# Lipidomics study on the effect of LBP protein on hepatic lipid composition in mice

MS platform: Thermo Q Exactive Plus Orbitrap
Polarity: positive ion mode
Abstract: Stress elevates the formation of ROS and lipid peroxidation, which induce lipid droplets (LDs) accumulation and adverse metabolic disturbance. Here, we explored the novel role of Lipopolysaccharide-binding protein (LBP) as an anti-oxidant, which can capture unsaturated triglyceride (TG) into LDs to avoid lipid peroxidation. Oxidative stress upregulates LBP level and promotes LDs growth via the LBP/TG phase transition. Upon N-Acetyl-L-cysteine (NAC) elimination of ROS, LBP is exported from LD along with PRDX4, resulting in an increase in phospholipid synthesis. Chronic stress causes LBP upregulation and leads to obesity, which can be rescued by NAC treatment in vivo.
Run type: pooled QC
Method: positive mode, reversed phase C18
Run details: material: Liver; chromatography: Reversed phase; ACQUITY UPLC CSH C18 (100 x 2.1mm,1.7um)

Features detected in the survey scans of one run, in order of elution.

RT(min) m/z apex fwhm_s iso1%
2.84 428.315 1.7e6 11 -
2.84 532.336 1.5e6 10 -
2.84 568.407 1.4e6 7 -
2.84 298.346 1.1e6 10 -
2.84 874.782 1.1e6 11 -
2.84 507.359 8.4e5 16 -
2.86 301.229 1.5e6 18 -
2.89 504.305 1.3e7 16 24
2.89 464.313 6.5e6 15 26
2.89 310.309 1.2e6 14 -
2.89 285.220 9.2e5 9 -
2.89 1466.937 9.1e5 6 -
2.90 341.304 7.8e6 14 25
2.90 1444.955 5.0e6 13 73
2.90 388.287 1.6e6 11 -
2.90 520.279 1.5e6 14 35
2.92 985.621 1.8e6 13 -
2.95 282.221 1.5e6 11 27
2.95 270.315 1.4e6 14 29
2.95 583.444 9.6e5 10 -
2.97 282.278 4.7e6 10 21
2.99 986.624 9.4e5 14 -
2.99 396.383 8.9e5 10 -
3.01 508.339 5.7e6 13 31
3.01 382.346 1.2e6 11 -
3.03 718.547 8.3e6 17 28
3.03 733.518 6.0e6 17 47
3.03 707.503 5.3e6 12 39
3.03 690.532 4.3e6 12 -
3.03 533.279 1.8e6 11 -
3.03 706.506 1.3e6 12 -
3.03 1019.702 1.3e6 9 -
3.03 989.655 8.9e5 11 55
3.05 716.548 4.2e6 17 -
3.05 709.540 1.9e6 12 35
3.05 353.265 1.0e6 10 25
3.05 686.574 9.4e5 12 32
3.05 530.405 9.3e5 12 51
3.08 414.303 2.0e6 10 25
3.08 415.236 1.2e6 10 23
